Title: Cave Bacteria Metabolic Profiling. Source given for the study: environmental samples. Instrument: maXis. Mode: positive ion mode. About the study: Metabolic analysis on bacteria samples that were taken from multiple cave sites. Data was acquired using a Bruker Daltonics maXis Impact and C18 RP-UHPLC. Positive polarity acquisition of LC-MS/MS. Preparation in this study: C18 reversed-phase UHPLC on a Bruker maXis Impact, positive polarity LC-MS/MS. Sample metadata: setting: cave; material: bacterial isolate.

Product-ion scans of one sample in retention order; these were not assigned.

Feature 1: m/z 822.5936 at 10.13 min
108.086|100
175.131|72
117.090|69
115.075|45
157.121|39
367.267|35
233.174|27
137.106|25
87.044|22
425.301|20
159.137|19
251.184|16
291.219|16
313.204|16
289.196|16
118.094|16
425.330|15
99.080|15
313.701|13
309.229|12
817.047|12
524.328|11

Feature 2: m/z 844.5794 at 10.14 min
844.577|100
175.131|11
506.330|8
186.122|7
389.249|7
505.336|7
117.090|7
100.083|5
563.371|5
447.288|4
621.413|4
679.457|4
233.172|4
291.216|4
507.341|4
87.046|3
737.518|3
155.109|3
349.259|3
764.553|3
565.378|3
738.492|3

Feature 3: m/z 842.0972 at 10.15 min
679.457|100
186.121|65
244.171|62
175.130|58
737.494|48
447.295|47
291.214|45
117.090|44
505.333|39
115.074|32
233.176|32
563.374|32
157.098|32
621.417|28
302.202|28
506.326|28
313.205|27
796.547|27
215.140|27
206.139|26
97.068|26
738.498|25

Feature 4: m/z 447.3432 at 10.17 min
149.022|100
147.087|22
85.105|20
89.057|17
252.967|17
95.082|16
235.146|16
331.106|16
150.030|15
150.133|15
226.084|15
203.129|15
402.137|15
202.130|14
207.140|14
445.080|14
149.132|14
195.121|13
327.225|13
167.033|13
276.156|13
404.396|13

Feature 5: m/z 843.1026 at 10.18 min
117.091|100
505.333|59
737.506|48
680.458|47
679.452|46
487.312|45
563.384|42
233.178|42
389.254|39
621.416|37
622.412|34
175.133|33
371.231|33
124.060|32
99.082|32
564.371|31
273.168|30
115.077|29
157.102|29
257.046|28
561.352|28
197.112|27

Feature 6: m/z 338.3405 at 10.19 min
338.340|100
226.217|38
242.243|32
93.073|28
116.107|28
84.081|27
114.090|26
153.124|26
100.076|26
121.104|26
209.128|25
133.116|24
97.106|24
128.114|24
137.094|24
142.122|24
158.153|24
163.152|23
297.344|23
98.068|22
119.046|22
180.061|22

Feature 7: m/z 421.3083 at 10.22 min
421.308|100
365.244|32
309.183|17
366.249|9
149.027|3
310.186|2
233.084|2
113.115|2
321.139|2
378.066|2
121.109|2
83.082|2
266.131|2
356.293|2
196.989|1
211.104|1
188.024|1
279.104|1
179.107|1
221.059|1
309.987|1
205.126|1

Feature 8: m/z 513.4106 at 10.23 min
513.410|100
256.261|14
185.129|10
511.398|10
109.067|10
227.899|10
190.907|9
247.130|9
145.057|9
177.046|9
181.105|9
421.021|9
469.340|8
192.140|8
211.148|8
324.047|8
336.816|8
341.054|8
283.271|8
311.287|8
245.234|7
303.231|7

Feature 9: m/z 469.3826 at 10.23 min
469.383|100
137.129|13
467.326|8
95.088|8
88.077|7
265.221|7
141.072|7
154.079|7
381.075|7
184.216|6
145.059|6
281.096|6
321.106|6
343.223|6
333.258|6
353.212|6
377.343|6
330.173|6
276.047|6
287.174|6
303.166|6
259.160|6

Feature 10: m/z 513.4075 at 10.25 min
513.410|100
306.118|12
290.804|11
321.228|11
95.086|11
256.253|10
425.150|10
287.168|10
424.970|10
346.075|10
123.117|10
149.136|9
325.190|9
453.422|9
205.109|9
294.220|9
225.081|8
272.252|8
381.805|8
471.805|8
235.164|8
318.792|8

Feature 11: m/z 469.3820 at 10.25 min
469.384|100
466.534|11
201.038|9
185.143|8
215.149|8
397.257|8
217.125|8
259.048|8
281.197|8
390.775|8
140.075|7
176.069|7
441.949|7
107.081|7
154.085|7
456.241|7
287.926|7
98.962|7
189.006|7
233.188|7
173.143|7
171.013|7

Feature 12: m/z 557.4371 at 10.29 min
557.434|100
555.833|15
191.988|13
193.940|13
194.126|12
326.209|12
163.070|11
177.126|11
447.352|11
211.099|11
347.230|11
191.138|11
197.109|10
503.431|10
105.067|10
165.086|10
287.198|10
389.063|10
473.261|10
513.425|10
555.267|10
285.137|10

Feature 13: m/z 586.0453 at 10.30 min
558.012|100
586.041|57
455.988|24
475.994|13
190.968|12
393.965|11
559.022|10
380.741|9
351.227|8
211.093|8
225.127|8
103.004|8
496.000|8
373.024|8
338.957|8
558.107|8
169.211|8
230.982|8
494.086|8
584.332|7
409.779|7
438.317|7

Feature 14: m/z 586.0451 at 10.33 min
558.014|100
586.045|56
475.985|24
349.976|14
393.968|14
559.014|14
505.327|13
198.126|12
351.238|12
455.983|12
468.301|11
191.900|11
447.289|11
152.092|10
387.244|10
357.213|10
111.995|10
458.797|10
145.100|10
162.967|10
372.011|10
461.265|10

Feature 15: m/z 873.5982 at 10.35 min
873.598|100
389.254|12
505.330|8
737.507|8
621.408|8
233.176|7
99.079|7
331.206|7
186.122|6
117.090|6
447.293|6
157.102|5
795.539|5
619.414|5
244.163|5
175.132|5
216.154|5
871.121|4
764.845|4
563.375|4
215.155|4
157.121|4

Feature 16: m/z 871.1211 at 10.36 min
505.337|100
679.455|98
389.248|79
157.118|74
331.211|73
447.294|72
563.376|70
233.175|61
117.092|59
737.497|56
545.355|53
387.235|50
190.899|48
157.107|46
795.539|45
621.415|43
186.125|41
175.131|40
622.420|40
507.354|40
561.367|39
565.382|37

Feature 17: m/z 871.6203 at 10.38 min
563.370|100
117.090|73
157.121|70
447.291|67
186.123|51
175.131|47
679.455|46
389.247|45
505.326|43
621.411|34
738.512|33
506.338|31
233.173|31
331.206|30
795.538|30
680.467|30
273.183|29
796.540|25
115.074|25
157.103|25
215.148|23
329.197|21

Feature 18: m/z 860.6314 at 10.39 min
679.456|100
233.173|92
117.092|85
505.337|85
175.133|78
447.293|76
371.239|71
621.415|64
795.539|57
157.123|53
99.082|53
853.580|51
115.073|46
563.373|45
186.121|43
737.500|41
487.327|41
389.248|40
157.100|38
137.109|34
564.381|34
858.574|34

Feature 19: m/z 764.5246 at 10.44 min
764.528|100
621.408|23
737.511|22
641.442|22
313.187|18
467.310|17
380.242|16
505.334|16
87.043|15
739.196|15
438.287|14
661.443|14
496.339|13
99.082|13
603.421|12
157.113|12
408.271|12
117.109|12
267.170|12
611.918|11
622.432|11
195.950|11

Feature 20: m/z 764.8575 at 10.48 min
764.853|100
438.279|72
313.193|63
175.131|62
157.128|58
554.386|57
621.397|55
467.305|52
380.234|51
267.114|50
525.348|49
351.239|47
583.379|46
505.332|46
612.417|40
525.852|39
563.383|38
389.257|37
302.208|36
619.395|36
517.365|34
525.316|34

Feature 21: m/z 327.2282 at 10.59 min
327.228|100
325.216|15
233.899|13
118.971|11
115.967|10
220.875|8
222.868|7
215.889|7
84.043|7
98.962|6
243.885|6
232.853|6
240.873|5
257.180|5
183.099|5
217.885|5
263.890|5
186.213|5
116.972|5
229.890|5
325.319|5
126.969|5

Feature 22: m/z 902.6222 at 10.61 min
902.617|100
233.173|13
505.338|12
563.377|11
389.244|9
115.074|9
737.489|8
679.456|8
447.290|8
795.552|8
331.201|6
175.126|6
851.568|6
215.148|6
291.224|5
503.316|5
190.903|5
621.426|5
206.136|5
619.390|5
157.119|5
332.209|5

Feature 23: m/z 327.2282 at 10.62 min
327.227|100
192.874|11
202.874|10
98.982|10
220.868|10
235.892|9
243.885|9
107.090|9
158.969|9
233.900|9
284.303|8
232.861|8
228.895|8
263.891|8
118.962|7
325.213|7
238.883|7
161.983|7
98.962|7
116.973|7
174.992|7
251.916|7

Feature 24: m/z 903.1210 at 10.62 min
903.122|100
901.616|15
505.336|15
563.376|13
215.141|10
302.202|10
621.413|10
115.075|9
737.489|9
679.453|7
233.169|7
796.549|7
175.135|6
447.291|6
313.192|5
662.452|5
389.252|5
331.216|5
795.542|5
680.448|5
448.297|5
117.088|4

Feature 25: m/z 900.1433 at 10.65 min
679.450|100
117.091|85
505.336|80
186.122|77
389.247|76
447.288|74
175.132|72
621.417|70
563.372|70
737.500|62
795.538|55
157.119|42
206.142|41
622.417|41
738.513|40
233.173|38
244.163|38
720.492|30
273.197|29
506.349|29
796.545|28
678.458|26

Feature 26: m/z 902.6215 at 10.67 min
902.621|100
505.331|9
679.460|9
175.133|8
447.292|8
737.502|6
389.250|6
157.106|6
795.547|6
157.121|6
186.122|6
563.370|6
117.091|5
621.414|5
331.210|4
680.463|4
853.581|4
233.173|4
206.141|4
506.336|4
99.080|3
115.075|3

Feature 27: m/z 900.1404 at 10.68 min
679.461|100
186.123|99
563.372|98
175.134|93
621.414|93
389.251|88
737.504|87
157.122|81
233.178|79
447.288|75
117.090|74
215.149|64
273.177|55
677.444|47
331.216|46
505.334|43
795.538|42
157.101|41
313.197|41
853.582|40
506.332|35
738.505|33

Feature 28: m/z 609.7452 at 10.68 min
609.746|100
174.078|34
389.252|26
505.331|25
313.210|22
371.232|20
115.076|18
249.056|18
331.213|18
604.751|17
438.293|16
410.274|15
135.054|14
155.068|14
121.105|14
429.284|14
524.342|14
381.262|13
118.090|13
215.144|13
327.359|13
503.304|13

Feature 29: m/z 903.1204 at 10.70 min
903.122|100
117.090|10
563.376|7
621.412|7
795.543|6
389.255|5
447.288|5
737.499|5
186.124|5
679.460|5
505.333|4
115.071|4
157.119|3
175.133|3
853.585|3
796.539|3
738.494|3
506.335|3
302.216|3
331.203|3
233.174|3
564.381|3

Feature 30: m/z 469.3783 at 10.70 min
469.384|100
467.394|8
287.174|7
185.015|6
185.048|6
178.993|6
422.254|6
213.038|6
333.225|6
104.971|6
159.014|6
82.072|6
129.058|6
184.956|6
343.175|6
424.274|6
341.205|5
141.023|5
187.006|5
227.099|5
310.036|5
375.353|5

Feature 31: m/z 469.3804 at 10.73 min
469.383|100
287.173|17
104.971|15
187.006|14
344.034|11
450.840|11
187.066|10
199.003|10
295.931|10
287.266|9
271.070|9
169.097|9
183.190|9
311.154|9
171.118|9
235.082|9
301.148|9
123.117|9
195.080|9
357.194|9
305.187|8
427.161|8

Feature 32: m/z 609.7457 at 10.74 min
609.743|100
447.295|38
503.315|28
505.325|22
389.250|21
496.331|21
409.261|20
327.241|20
583.905|19
117.090|19
525.845|16
563.375|16
351.221|15
315.195|15
607.364|15
197.123|14
191.032|14
342.723|13
418.248|13
525.335|13
461.154|13
134.037|13

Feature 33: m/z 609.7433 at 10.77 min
609.741|100
447.292|25
175.129|21
371.735|20
282.283|18
563.366|17
505.318|17
409.266|16
389.245|16
215.141|16
186.123|15
313.203|15
247.831|14
342.723|14
164.153|14
553.882|13
531.302|13
164.120|13
603.920|13
233.188|13
262.126|13
438.279|13

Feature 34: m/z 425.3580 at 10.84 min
425.358|100
158.994|29
174.987|28
176.983|25
173.012|23
185.012|23
156.979|22
186.984|20
199.024|19
116.971|19
177.007|18
154.996|18
131.002|17
176.000|17
172.993|17
167.036|17
189.007|16
153.022|16
341.256|16
200.028|16
191.022|15
201.017|15

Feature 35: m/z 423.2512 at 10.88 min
174.988|100
184.985|78
185.010|61
421.227|45
341.201|45
177.004|41
359.211|38
199.023|37
343.192|35
141.091|33
170.995|33
199.002|33
189.007|32
131.981|31
160.985|31
421.306|30
233.078|30
339.174|30
142.997|29
115.965|28
377.267|28
107.970|27

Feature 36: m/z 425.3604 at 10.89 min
425.360|100
185.008|36
199.024|33
189.003|25
341.202|22
174.991|21
173.008|20
176.986|20
157.015|20
184.986|18
223.100|17
141.017|17
199.003|17
213.037|16
207.063|15
147.011|15
158.993|15
102.132|14
376.904|14
187.020|13
237.111|13
118.985|13

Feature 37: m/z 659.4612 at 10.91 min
659.464|100
419.256|8
657.477|7
491.282|6
82.946|6
427.277|5
369.214|5
325.237|5
314.230|5
385.852|5
391.184|5
351.053|5
301.214|5
208.904|5
252.873|5
198.076|4
337.094|4
343.275|4
499.230|4
647.596|4
331.030|4
523.456|4

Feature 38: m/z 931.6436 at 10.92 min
931.640|100
389.249|19
679.466|16
737.495|12
157.101|12
621.415|11
738.512|11
117.092|11
505.332|10
563.380|9
795.551|9
853.590|9
233.176|8
564.388|8
737.503|7
115.073|7
622.410|7
206.132|7
273.191|7
854.585|6
175.134|6
331.241|6

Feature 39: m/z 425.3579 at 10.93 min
425.358|100
158.998|35
170.995|34
160.989|25
185.012|24
172.986|22
174.989|22
173.013|18
167.008|16
343.184|15
357.191|14
167.034|14
184.983|13
201.992|12
191.000|12
186.999|11
195.066|11
213.039|11
221.086|11
181.003|11
203.023|11
205.013|11

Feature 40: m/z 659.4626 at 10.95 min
659.461|100
419.256|19
211.143|12
407.321|8
321.236|7
177.115|7
416.206|6
657.131|6
131.071|6
304.115|6
389.197|6
313.167|5
657.481|5
163.113|5
325.183|5
165.064|5
228.092|5
351.254|5
491.285|5
641.384|5
152.999|5
326.213|5

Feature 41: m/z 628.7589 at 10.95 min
628.759|100
505.334|15
438.284|12
447.293|12
621.424|9
604.409|9
291.218|8
622.424|7
564.383|7
117.090|7
506.339|7
466.302|6
409.764|6
595.044|6
254.098|6
313.190|6
563.381|6
400.255|6
342.728|6
380.331|6
322.196|6
583.396|6

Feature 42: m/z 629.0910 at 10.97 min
629.090|100
447.295|19
505.332|16
438.788|16
380.244|14
409.264|14
389.255|13
583.393|13
525.358|13
438.297|13
331.207|12
545.369|11
563.377|11
496.322|10
503.312|10
621.422|10
327.234|10
574.394|9
612.921|9
564.373|8
554.366|8
437.262|8

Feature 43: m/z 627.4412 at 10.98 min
624.033|100
409.265|78
467.307|63
621.420|59
389.252|47
380.247|40
622.426|39
496.331|38
331.210|38
487.311|34
447.293|34
505.334|33
117.091|33
313.194|32
516.846|32
342.212|32
321.240|31
554.867|31
175.132|30
438.285|30
157.102|28
625.389|27

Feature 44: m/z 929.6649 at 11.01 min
505.328|100
679.462|86
175.133|84
621.415|83
186.123|82
795.548|74
680.464|65
447.290|64
563.375|63
389.252|58
117.091|56
331.209|55
737.496|48
115.075|41
255.153|41
913.642|41
233.176|41
157.122|40
853.570|39
244.166|35
157.106|33
448.298|31

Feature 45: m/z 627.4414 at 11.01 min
624.032|100
380.240|97
448.294|84
117.089|58
622.420|53
621.417|51
438.281|50
505.329|47
447.293|45
186.125|45
273.184|44
563.372|44
331.206|44
445.277|42
313.198|41
351.715|41
525.351|41
389.247|40
437.264|37
525.871|37
389.174|37
409.266|36

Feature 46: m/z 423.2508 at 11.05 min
174.991|100
421.236|83
173.012|82
199.001|77
170.994|74
195.066|70
115.963|49
213.041|49
158.999|48
140.002|47
143.000|47
189.001|46
185.015|44
172.002|44
184.985|44
160.991|43
116.969|40
171.037|40
187.005|39
199.026|39
341.195|37
146.984|37

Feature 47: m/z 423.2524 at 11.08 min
174.988|100
199.025|94
341.185|93
170.995|92
173.012|78
199.005|76
189.008|73
184.986|70
421.230|70
195.066|67
167.034|66
169.012|63
213.042|61
359.210|59
153.017|56
235.095|56
176.982|50
295.115|50
116.974|50
361.209|48
243.087|48
281.106|48

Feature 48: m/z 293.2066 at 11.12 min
115.964|100
117.960|42
229.956|27
119.955|20
133.976|17
211.942|17
121.957|13
119.086|11
163.083|10
179.126|9
145.110|9
107.047|8
211.975|8
116.970|8
187.101|8
167.000|8
247.972|8
231.963|7
119.972|7
250.159|7
137.078|7
198.864|7

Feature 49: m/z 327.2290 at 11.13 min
327.228|100
215.887|48
210.887|30
115.965|23
222.866|20
217.887|19
261.896|18
243.883|17
233.899|16
325.210|14
216.889|13
128.963|13
238.877|12
228.893|12
230.864|12
116.976|10
231.860|10
279.905|10
202.866|10
234.901|10
118.972|9
192.874|9

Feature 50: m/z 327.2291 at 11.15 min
327.229|100
233.897|37
325.215|36
215.887|33
220.867|27
115.965|23
238.877|20
235.896|19
243.884|17
230.867|16
193.874|16
228.896|16
210.886|15
194.868|15
217.885|14
244.886|14
245.879|13
262.904|12
263.044|12
192.876|12
212.879|12
253.908|11

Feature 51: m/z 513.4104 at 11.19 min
513.409|100
343.225|19
283.262|11
284.262|11
256.266|10
90.985|9
378.187|9
365.036|8
234.132|8
244.955|8
372.150|8
233.181|8
341.234|8
163.117|8
139.117|7
163.004|7
165.092|7
226.055|7
250.895|7
204.867|7
207.058|7
316.797|7

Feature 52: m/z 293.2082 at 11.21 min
117.959|100
115.963|89
229.956|38
133.974|29
211.948|21
119.954|20
116.969|16
187.964|14
117.985|13
214.166|13
137.074|13
237.159|13
125.963|13
179.137|12
177.131|12
128.961|12
234.881|12
154.955|11
248.019|11
156.980|11
130.962|11
135.969|11

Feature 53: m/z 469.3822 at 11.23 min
469.384|100
184.986|15
189.006|15
339.167|12
216.031|11
203.022|11
191.004|11
340.187|11
213.041|10
329.243|10
167.008|10
199.022|10
267.146|10
467.530|10
362.231|9
169.033|9
167.129|8
169.790|8
86.050|8
200.031|8
149.139|8
176.988|8

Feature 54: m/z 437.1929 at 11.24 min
437.190|100
149.026|23
184.982|21
173.009|20
140.000|19
267.110|16
185.009|15
135.070|15
239.095|14
158.994|14
143.002|14
161.051|14
355.255|14
332.171|13
98.962|13
294.088|13
293.022|13
146.014|12
148.981|12
195.061|12
229.072|12
205.055|12

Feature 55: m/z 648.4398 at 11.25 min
648.437|100
447.289|48
646.494|34
505.335|34
554.364|29
645.479|28
563.376|24
380.243|24
321.239|23
342.712|21
621.409|19
351.236|19
380.750|18
390.252|18
554.879|16
438.290|15
622.424|15
168.063|15
646.460|14
223.065|14
510.849|14
186.129|14

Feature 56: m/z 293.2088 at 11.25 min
115.964|100
117.960|76
133.974|19
229.958|16
231.948|15
119.955|15
173.013|14
163.106|12
211.943|12
100.950|12
105.069|11
170.045|11
182.988|11
267.908|11
96.034|10
109.078|10
209.157|10
237.135|10
91.053|10
187.147|10
199.068|10
233.075|10

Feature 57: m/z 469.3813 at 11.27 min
469.385|100
174.998|12
341.179|12
171.003|11
201.021|10
467.281|9
185.014|9
224.906|8
189.005|8
165.023|7
193.052|7
183.029|7
313.962|7
199.015|7
339.184|6
467.537|6
301.245|6
310.173|6
274.123|6
430.162|6
197.020|6
205.027|6

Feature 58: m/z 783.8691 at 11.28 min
783.865|100
438.291|26
467.315|25
525.354|24
447.291|21
273.188|20
554.381|19
115.077|19
496.333|17
157.119|16
371.247|14
437.182|14
448.294|13
116.115|12
648.104|12
229.156|12
437.291|12
641.417|12
737.498|12
322.212|12
380.239|12
505.339|12

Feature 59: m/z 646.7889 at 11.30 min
438.288|100
389.249|78
409.267|71
505.334|65
621.417|54
447.292|54
313.202|49
117.095|49
467.309|48
563.379|43
380.737|43
506.335|42
380.240|39
351.224|37
409.775|33
555.353|32
157.126|29
357.710|27
322.217|27
448.298|27
317.200|27
313.705|26

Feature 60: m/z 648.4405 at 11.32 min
648.440|100
389.250|14
380.749|12
447.286|11
505.329|11
351.222|9
496.331|8
467.308|8
409.267|7
622.417|7
186.122|6
503.313|6
371.242|6
438.286|6
117.091|6
621.404|6
175.132|5
342.209|5
506.339|5
409.768|5
448.292|5
554.855|5
